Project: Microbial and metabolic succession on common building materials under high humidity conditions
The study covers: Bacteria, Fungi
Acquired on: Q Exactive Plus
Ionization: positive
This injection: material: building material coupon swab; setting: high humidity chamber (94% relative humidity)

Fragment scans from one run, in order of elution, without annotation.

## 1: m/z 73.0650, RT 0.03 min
picco 53.4132 int. 7
picco 55.0549 int. 11
picco 56.0500 int. 14
picco 60.7554 int. 7
picco 65.8665 int. 7
picco 73.0652 int. 100

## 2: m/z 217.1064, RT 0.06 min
picco 69.0704 int. 100
picco 83.0494 int. 15
picco 89.0600 int. 18
picco 101.0596 int. 11
picco 111.0441 int. 42
picco 111.1169 int. 59
picco 129.0544 int. 10
picco 131.0012 int. 7
picco 132.9939 int. 7
picco 155.0697 int. 83
picco 173.0803 int. 84
picco 176.9838 int. 14
picco 199.0960 int. 8
picco 217.1051 int. 85

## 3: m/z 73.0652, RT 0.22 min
picco 53.4121 int. 11
picco 55.0548 int. 22
picco 55.0576 int. 10
picco 56.0499 int. 12
picco 73.0654 int. 100

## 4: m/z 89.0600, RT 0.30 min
picco 56.9654 int. 33
picco 61.0289 int. 22
picco 72.0448 int. 100
picco 72.0812 int. 18
picco 89.0599 int. 9

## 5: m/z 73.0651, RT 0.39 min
picco 51.4925 int. 5
picco 55.0548 int. 29
picco 56.0501 int. 12
picco 60.2624 int. 7
picco 62.6880 int. 6
picco 73.0652 int. 100

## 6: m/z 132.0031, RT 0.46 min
picco 60.0449 int. 4
picco 72.9376 int. 100
picco 73.0652 int. 10
picco 90.9479 int. 20
picco 113.9636 int. 67

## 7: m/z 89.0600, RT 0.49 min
picco 56.9653 int. 27
picco 61.0290 int. 12
picco 72.0449 int. 100
picco 72.0812 int. 13
picco 89.0604 int. 7

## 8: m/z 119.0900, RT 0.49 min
picco 72.9376 int. 16
picco 78.9974 int. 34
picco 90.9481 int. 9
picco 91.0546 int. 100
picco 97.0078 int. 20
picco 102.0131 int. 30

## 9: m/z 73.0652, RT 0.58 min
picco 55.0548 int. 22
picco 56.0501 int. 23
picco 63.6880 int. 12
picco 63.8011 int. 10
picco 64.3295 int. 12
picco 66.0457 int. 10
picco 73.0654 int. 100

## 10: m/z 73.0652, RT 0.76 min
picco 55.0548 int. 27
picco 56.0500 int. 16
picco 61.4455 int. 14
picco 73.0652 int. 100

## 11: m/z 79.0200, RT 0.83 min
picco 51.1415 int. 7
picco 53.4185 int. 8
picco 56.9654 int. 87
picco 61.0112 int. 12
picco 63.9983 int. 69
picco 79.0215 int. 100

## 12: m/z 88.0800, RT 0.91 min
picco 56.9655 int. 48
picco 60.0813 int. 4
picco 70.0657 int. 19
picco 72.0449 int. 15
picco 88.0760 int. 100

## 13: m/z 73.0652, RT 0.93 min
picco 50.8599 int. 11
picco 51.0766 int. 9
picco 55.0549 int. 21
picco 56.1166 int. 14
picco 56.9654 int. 13
picco 61.7566 int. 12
picco 73.0654 int. 100

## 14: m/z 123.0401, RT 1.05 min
picco 68.9827 int. 26
picco 86.9930 int. 100
picco 87.9936 int. 8
picco 105.0033 int. 70
picco 106.0040 int. 6

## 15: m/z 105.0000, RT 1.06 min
picco 68.9827 int. 50
picco 86.9930 int. 100
picco 87.9937 int. 7
picco 95.0494 int. 5
picco 105.0034 int. 49

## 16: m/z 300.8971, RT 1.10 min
picco 115.1231 int. 29
picco 190.9886 int. 32
picco 213.0098 int. 10
picco 216.9519 int. 10
picco 218.9829 int. 10
picco 231.0196 int. 100
picco 232.0206 int. 26
picco 232.9234 int. 13
picco 233.0174 int. 10
picco 236.9197 int. 13
picco 249.0300 int. 67
picco 250.0312 int. 22
picco 259.9648 int. 11
picco 282.9055 int. 10

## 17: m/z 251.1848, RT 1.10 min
picco 59.0496 int. 5
picco 84.9601 int. 5
picco 149.0230 int. 18
picco 158.9261 int. 5
picco 176.9328 int. 28
picco 186.9222 int. 9
picco 194.9434 int. 19
picco 204.9277 int. 46
picco 205.9285 int. 10
picco 214.9161 int. 23
picco 222.9383 int. 25
picco 223.9403 int. 6
picco 232.9230 int. 100
picco 233.9235 int. 20

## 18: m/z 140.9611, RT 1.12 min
picco 82.0142 int. 100
picco 83.0148 int. 7
picco 100.0246 int. 93
picco 101.0253 int. 5
picco 113.9636 int. 7
picco 118.0348 int. 10

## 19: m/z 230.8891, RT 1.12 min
picco 131.0551 int. 9
picco 147.0501 int. 13
picco 149.0656 int. 8
picco 157.0705 int. 8
picco 159.0862 int. 20
picco 175.0452 int. 24
picco 175.0809 int. 8
picco 177.0966 int. 36
picco 203.1123 int. 100
picco 204.1144 int. 7
picco 208.9544 int. 8
picco 213.0607 int. 7
picco 213.0957 int. 11
picco 221.1228 int. 22

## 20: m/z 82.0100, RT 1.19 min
picco 58.9985 int. 7
picco 62.0244 int. 5
picco 71.0296 int. 100
picco 80.0348 int. 24

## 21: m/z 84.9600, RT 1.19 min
picco 56.9655 int. 100
picco 69.0340 int. 4
picco 71.0296 int. 12
picco 82.0142 int. 6
picco 84.9601 int. 51

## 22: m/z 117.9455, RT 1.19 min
picco 58.9984 int. 5
picco 82.0142 int. 84
picco 83.0147 int. 4
picco 100.0245 int. 100
picco 101.0252 int. 5

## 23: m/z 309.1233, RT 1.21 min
picco 200.9735 int. 7
picco 216.9525 int. 13
picco 218.9834 int. 9
picco 225.0214 int. 9
picco 235.0091 int. 100
picco 240.9529 int. 42
picco 243.9510 int. 7
picco 244.9121 int. 11
picco 244.9491 int. 14
picco 253.0185 int. 47
picco 258.9632 int. 13
picco 262.9628 int. 8
picco 281.0520 int. 8
picco 291.0706 int. 14

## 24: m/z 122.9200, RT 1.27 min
picco 68.9827 int. 57
picco 82.0144 int. 5
picco 86.9931 int. 100
picco 87.9938 int. 5
picco 105.0034 int. 40

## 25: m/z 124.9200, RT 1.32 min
picco 69.9834 int. 8
picco 70.9802 int. 38
picco 78.9976 int. 11
picco 84.0811 int. 8
picco 84.9601 int. 20
picco 86.9931 int. 4
picco 87.9937 int. 28
picco 88.9527 int. 4
picco 88.9906 int. 100
picco 97.0078 int. 7
picco 106.0041 int. 16
picco 107.0009 int. 80

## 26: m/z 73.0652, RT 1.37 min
picco 54.4279 int. 24
picco 56.0502 int. 34
picco 56.9653 int. 100
picco 58.0657 int. 61
picco 59.0735 int. 31
picco 61.7275 int. 22
picco 62.6912 int. 25
picco 62.8312 int. 23
picco 63.7782 int. 25
picco 73.0651 int. 26

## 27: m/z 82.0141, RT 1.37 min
picco 55.0187 int. 7
picco 58.9985 int. 9
picco 62.0245 int. 6
picco 71.0296 int. 100
picco 80.0349 int. 23
picco 82.0142 int. 23

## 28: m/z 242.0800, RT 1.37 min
picco 63.9425 int. 39
picco 67.9880 int. 35
picco 96.0444 int. 55
picco 104.1074 int. 94
picco 110.0601 int. 59
picco 110.0715 int. 67
picco 123.1296 int. 45
picco 148.8162 int. 45
picco 155.0639 int. 42
picco 156.0777 int. 75
picco 183.0605 int. 76
picco 198.0979 int. 40
picco 200.9727 int. 71
picco 218.9842 int. 100

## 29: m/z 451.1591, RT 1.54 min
picco 104.1071 int. 14
picco 136.0614 int. 34
picco 184.0632 int. 100
picco 268.1032 int. 12

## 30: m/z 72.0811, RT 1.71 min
picco 55.0549 int. 59
picco 56.0501 int. 11
picco 57.0580 int. 25
picco 72.0813 int. 100

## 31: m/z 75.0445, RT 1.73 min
picco 57.0342 int. 100
picco 66.6538 int. 5
picco 69.2460 int. 5
picco 75.0443 int. 31

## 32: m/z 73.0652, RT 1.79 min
picco 50.6378 int. 13
picco 55.0549 int. 25
picco 56.0501 int. 33
picco 66.0608 int. 19
picco 66.4758 int. 15
picco 67.6706 int. 14
picco 73.0653 int. 100

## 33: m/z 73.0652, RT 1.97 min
picco 55.0185 int. 10
picco 55.0548 int. 57
picco 56.0502 int. 20
picco 73.0653 int. 100

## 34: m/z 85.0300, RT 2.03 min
picco 55.0184 int. 3
picco 57.0341 int. 12
picco 69.0337 int. 1
picco 71.0732 int. 1
picco 85.0287 int. 100

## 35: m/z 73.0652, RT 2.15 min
picco 51.4974 int. 9
picco 55.0549 int. 43
picco 56.0501 int. 20
picco 57.0340 int. 11
picco 63.7060 int. 9
picco 73.0652 int. 100

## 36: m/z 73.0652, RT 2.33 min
picco 51.5002 int. 5
picco 54.3618 int. 5
picco 55.0548 int. 36
picco 56.0501 int. 13
picco 56.4746 int. 5
picco 63.1328 int. 5
picco 64.0411 int. 4
picco 70.7227 int. 6
picco 73.0652 int. 100

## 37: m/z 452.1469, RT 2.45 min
picco 60.0813 int. 5
picco 97.0287 int. 10
picco 98.9844 int. 27
picco 127.0153 int. 22
picco 127.0323 int. 15
picco 185.0977 int. 100
picco 186.1054 int. 27
picco 201.0524 int. 13
picco 223.0591 int. 5
picco 408.1592 int. 9

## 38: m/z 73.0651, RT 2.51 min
picco 55.0549 int. 63
picco 56.0500 int. 10
picco 57.0341 int. 12
picco 64.0603 int. 8
picco 73.0652 int. 100

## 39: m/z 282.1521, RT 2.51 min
picco 60.0815 int. 13
picco 98.9843 int. 6
picco 134.0595 int. 13
picco 151.0275 int. 5
picco 155.0102 int. 5
picco 176.0702 int. 6
picco 235.1434 int. 81
picco 236.1466 int. 18
picco 282.1519 int. 100

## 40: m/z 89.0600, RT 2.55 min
picco 61.0290 int. 31
picco 72.0450 int. 100
picco 72.0813 int. 11
picco 89.0601 int. 8

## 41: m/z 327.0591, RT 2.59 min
picco 98.9843 int. 100
picco 127.0152 int. 51
picco 201.0517 int. 10

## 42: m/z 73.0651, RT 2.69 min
picco 53.2867 int. 7
picco 54.6592 int. 7
picco 55.0548 int. 23
picco 56.0501 int. 13
picco 60.2635 int. 9
picco 62.7860 int. 7
picco 69.0987 int. 7
picco 73.0652 int. 100

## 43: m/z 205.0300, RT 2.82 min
picco 85.0287 int. 5
picco 123.0075 int. 7
picco 141.0178 int. 22
picco 144.0804 int. 5
picco 146.0596 int. 37
picco 149.0229 int. 13
picco 151.0021 int. 6
picco 159.0914 int. 5
picco 188.0700 int. 100
picco 189.0735 int. 6

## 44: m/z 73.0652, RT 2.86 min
picco 50.5115 int. 8
picco 51.4979 int. 9
picco 55.0548 int. 40
picco 56.0502 int. 13
picco 56.4876 int. 7
picco 56.9654 int. 15
picco 59.6619 int. 8
picco 73.0653 int. 100

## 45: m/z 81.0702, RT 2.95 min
picco 53.0392 int. 26
picco 63.0744 int. 5
picco 67.9034 int. 7
picco 79.0546 int. 70
picco 81.0702 int. 100

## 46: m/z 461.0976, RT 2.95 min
picco 277.9445 int. 5
picco 281.1063 int. 100
picco 297.0997 int. 5
picco 309.1013 int. 22
picco 314.8079 int. 4
picco 353.0909 int. 27
picco 359.0259 int. 8

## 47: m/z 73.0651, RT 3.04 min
picco 50.1455 int. 5
picco 53.9354 int. 5
picco 55.0549 int. 40
picco 56.0501 int. 13
picco 56.9654 int. 10
picco 57.0341 int. 7
picco 57.2885 int. 5
picco 58.0182 int. 5
picco 69.0754 int. 6
picco 73.0653 int. 100

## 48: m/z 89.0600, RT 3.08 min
picco 56.9654 int. 9
picco 61.0289 int. 20
picco 72.0450 int. 100
picco 72.0813 int. 16

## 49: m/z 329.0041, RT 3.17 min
picco 70.0656 int. 4
picco 91.0546 int. 31
picco 98.9844 int. 100
picco 114.0916 int. 4
picco 149.0230 int. 12

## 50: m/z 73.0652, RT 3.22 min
picco 55.0549 int. 41
picco 56.0502 int. 18
picco 56.9655 int. 12
picco 57.0342 int. 8
picco 64.0679 int. 7
picco 73.0653 int. 100

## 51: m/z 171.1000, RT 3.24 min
picco 69.0340 int. 54
picco 69.0704 int. 100
picco 83.0858 int. 40
picco 93.0701 int. 49
picco 97.0650 int. 32
picco 99.0444 int. 48
picco 107.0858 int. 68
picco 109.1013 int. 31
picco 111.0805 int. 48
picco 125.0961 int. 51
picco 135.1167 int. 36
picco 153.0903 int. 45
picco 153.1265 int. 46
picco 171.0995 int. 52

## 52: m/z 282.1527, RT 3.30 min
picco 52.9117 int. 7
picco 117.0702 int. 8
picco 136.0614 int. 53
picco 149.0230 int. 16
picco 150.0266 int. 16
picco 151.0281 int. 46
picco 162.0410 int. 32
picco 164.9191 int. 9
picco 174.9692 int. 8
picco 184.2385 int. 7
picco 235.1440 int. 50
picco 236.1455 int. 11
picco 237.0025 int. 8
picco 282.1517 int. 100

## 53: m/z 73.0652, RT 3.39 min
picco 55.0548 int. 27
picco 56.0500 int. 17
picco 56.9655 int. 11
picco 61.2464 int. 9
picco 65.3631 int. 11
picco 73.0654 int. 100

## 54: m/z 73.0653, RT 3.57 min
picco 55.0549 int. 33
picco 56.0500 int. 10
picco 56.9655 int. 12
picco 62.6949 int. 6
picco 66.2092 int. 7
picco 73.0654 int. 100

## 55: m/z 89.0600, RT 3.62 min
picco 56.9655 int. 9
picco 61.0290 int. 26
picco 72.0450 int. 100
picco 72.0813 int. 20

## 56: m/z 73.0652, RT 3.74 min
picco 51.3846 int. 8
picco 53.4143 int. 7
picco 55.0548 int. 38
picco 55.1088 int. 10
picco 56.0501 int. 15
picco 56.9655 int. 11
picco 57.0344 int. 10
picco 63.2051 int. 8
picco 73.0653 int. 100

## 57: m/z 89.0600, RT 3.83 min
picco 56.9654 int. 23
picco 61.0292 int. 16
picco 72.0449 int. 100
picco 72.0813 int. 21
picco 89.0602 int. 7

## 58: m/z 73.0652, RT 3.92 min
picco 50.6392 int. 10
picco 53.2702 int. 10
picco 53.4150 int. 12
picco 55.0548 int. 28
picco 60.2477 int. 11
picco 66.8742 int. 13
picco 71.2495 int. 14
picco 73.0652 int. 100

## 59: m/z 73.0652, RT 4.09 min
picco 50.5699 int. 6
picco 55.0549 int. 15
picco 56.0500 int. 13
picco 73.0653 int. 100

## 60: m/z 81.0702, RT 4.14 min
picco 53.0392 int. 7
picco 57.0404 int. 5
picco 79.0546 int. 66
picco 81.0703 int. 100

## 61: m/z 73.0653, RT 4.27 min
picco 53.7059 int. 7
picco 55.0549 int. 39
picco 56.0501 int. 14
picco 56.7626 int. 7
picco 57.0706 int. 11
picco 69.5808 int. 8
picco 73.0653 int. 100

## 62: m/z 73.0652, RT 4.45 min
picco 53.4123 int. 17
picco 55.0549 int. 44
picco 56.0500 int. 19
picco 56.9655 int. 26
picco 73.0653 int. 100

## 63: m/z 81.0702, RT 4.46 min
picco 63.9784 int. 5
picco 79.0546 int. 47
picco 81.0703 int. 100

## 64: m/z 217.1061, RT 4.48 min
picco 55.0548 int. 10
picco 69.0704 int. 100
picco 83.0496 int. 16
picco 86.0966 int. 13
picco 88.1122 int. 10
picco 89.0600 int. 17
picco 111.0439 int. 40
picco 111.1168 int. 70
picco 113.0595 int. 15
picco 155.0696 int. 81
picco 173.0803 int. 81
picco 199.0959 int. 10
picco 200.1275 int. 12
picco 217.1051 int. 73

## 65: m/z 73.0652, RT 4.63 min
picco 53.4306 int. 6
picco 55.0547 int. 36
picco 56.0501 int. 11
picco 56.5383 int. 8
picco 56.9654 int. 10
picco 65.7637 int. 6
picco 67.2317 int. 6
picco 73.0652 int. 100

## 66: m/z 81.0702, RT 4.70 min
picco 53.0391 int. 7
picco 54.0823 int. 5
picco 73.8774 int. 5
picco 79.0545 int. 65
picco 81.0702 int. 100

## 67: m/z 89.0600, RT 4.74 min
picco 56.9654 int. 6
picco 61.0291 int. 27
picco 72.0449 int. 100
picco 72.0813 int. 28
picco 89.0599 int. 8

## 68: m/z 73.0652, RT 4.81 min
picco 55.0549 int. 23
picco 56.0502 int. 12
picco 56.9655 int. 14
picco 60.8617 int. 12
picco 73.0652 int. 100

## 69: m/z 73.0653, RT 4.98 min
picco 55.0548 int. 23
picco 56.0501 int. 15
picco 56.9654 int. 16
picco 59.7912 int. 9
picco 73.0653 int. 100

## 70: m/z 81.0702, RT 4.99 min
picco 53.0392 int. 8
picco 72.9186 int. 6
picco 79.0547 int. 60
picco 81.0702 int. 100

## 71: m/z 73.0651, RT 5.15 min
picco 53.7555 int. 10
picco 55.0548 int. 54
picco 56.0500 int. 11
picco 56.8959 int. 9
picco 69.6417 int. 11
picco 73.0653 int. 100

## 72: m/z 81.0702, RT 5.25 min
picco 53.0392 int. 10
picco 62.9291 int. 4
picco 79.0547 int. 71
picco 81.0702 int. 100

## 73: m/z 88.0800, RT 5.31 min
picco 56.9655 int. 100
picco 70.0655 int. 43
picco 72.0448 int. 26
picco 79.9617 int. 10

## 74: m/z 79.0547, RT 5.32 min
picco 51.7570 int. 8
picco 56.9654 int. 100
picco 61.0113 int. 15
picco 63.9983 int. 62
picco 67.5103 int. 15
picco 72.9190 int. 10
picco 74.4024 int. 9
picco 79.0547 int. 52

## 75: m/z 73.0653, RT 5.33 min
picco 55.0548 int. 28
picco 56.0499 int. 11
picco 60.2641 int. 11
picco 65.2233 int. 11
picco 73.0653 int. 100

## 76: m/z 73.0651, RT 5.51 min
picco 50.4571 int. 6
picco 50.6367 int. 8
picco 52.3673 int. 7
picco 55.0548 int. 42
picco 55.2412 int. 8
picco 56.0501 int. 16
picco 56.9654 int. 13
picco 57.0376 int. 6
picco 58.4004 int. 7
picco 60.2612 int. 7
picco 73.0653 int. 100

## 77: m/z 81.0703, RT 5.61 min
picco 53.0393 int. 12
picco 56.9655 int. 6
picco 79.0546 int. 70
picco 81.0704 int. 100

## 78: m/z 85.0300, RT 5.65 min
picco 52.9219 int. 2
picco 56.9655 int. 27
picco 57.0341 int. 14
picco 67.0172 int. 5
picco 67.0550 int. 3
picco 75.9811 int. 2
picco 85.0288 int. 100

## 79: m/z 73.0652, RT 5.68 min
picco 55.0549 int. 16
picco 55.0620 int. 8
picco 56.9656 int. 13
picco 57.8188 int. 9
picco 62.5230 int. 8
picco 63.9372 int. 8
picco 73.0652 int. 100

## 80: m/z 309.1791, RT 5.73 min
picco 59.0497 int. 11
picco 92.0973 int. 5
picco 94.0675 int. 5
picco 113.9323 int. 6
picco 116.1302 int. 6
picco 188.1342 int. 7
picco 235.1450 int. 14
picco 242.2899 int. 6
picco 250.1599 int. 7
picco 290.8909 int. 13
picco 309.1798 int. 100

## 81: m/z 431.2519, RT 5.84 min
picco 251.1184 int. 45
picco 252.1207 int. 8
picco 269.1275 int. 100
picco 270.1317 int. 11
picco 310.0562 int. 8
picco 329.2442 int. 8

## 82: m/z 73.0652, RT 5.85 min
picco 51.4985 int. 5
picco 52.8563 int. 5
picco 55.0549 int. 33
picco 55.1570 int. 5
picco 56.0501 int. 13
picco 56.9654 int. 6
picco 73.0652 int. 100

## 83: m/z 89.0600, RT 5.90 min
picco 56.9654 int. 13
picco 61.0292 int. 17
picco 72.0449 int. 100
picco 72.0813 int. 18
picco 89.0600 int. 5

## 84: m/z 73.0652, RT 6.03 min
picco 55.0549 int. 37
picco 56.0501 int. 18
picco 56.9654 int. 13
picco 57.0341 int. 8
picco 62.3311 int. 7
picco 63.6849 int. 6
picco 73.0653 int. 100

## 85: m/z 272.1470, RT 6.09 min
picco 85.0288 int. 31
picco 154.0652 int. 5
picco 194.0961 int. 37
picco 196.1133 int. 8
picco 207.0682 int. 5
picco 212.1066 int. 30
picco 213.1110 int. 19
picco 222.0907 int. 59
picco 223.0951 int. 16
picco 238.1010 int. 12
picco 240.1015 int. 100
picco 241.1045 int. 27
picco 253.1220 int. 28
picco 272.1458 int. 10

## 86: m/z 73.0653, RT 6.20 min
picco 50.6380 int. 9
picco 51.4953 int. 16
picco 52.2164 int. 8
picco 52.4363 int. 9
picco 55.0548 int. 55
picco 56.0501 int. 12
picco 56.2356 int. 9
picco 56.9653 int. 17
picco 62.9019 int. 10
picco 66.7960 int. 9
picco 73.0652 int. 100

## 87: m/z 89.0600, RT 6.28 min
picco 56.9654 int. 22
picco 61.0289 int. 19
picco 72.0449 int. 100
picco 72.0813 int. 20
picco 89.0600 int. 5

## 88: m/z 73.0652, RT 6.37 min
picco 50.6371 int. 12
picco 55.0549 int. 16
picco 56.0500 int. 15
picco 56.9654 int. 10
picco 60.9258 int. 8
picco 63.9058 int. 8
picco 70.2816 int. 8
picco 71.1933 int. 8
picco 73.0652 int. 100

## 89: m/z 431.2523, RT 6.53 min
picco 251.1170 int. 40
picco 269.1276 int. 100
picco 270.1310 int. 12

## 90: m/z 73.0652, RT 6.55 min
picco 53.4186 int. 7
picco 55.0549 int. 32
picco 56.0501 int. 14
picco 56.9655 int. 8
picco 62.4780 int. 5
picco 65.4107 int. 7
picco 65.7495 int. 6
picco 65.9166 int. 6
picco 67.1055 int. 7
picco 70.5275 int. 8
picco 73.0653 int. 100

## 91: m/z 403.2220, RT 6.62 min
picco 251.1177 int. 40
picco 252.1200 int. 4
picco 269.1277 int. 100
picco 270.1304 int. 16
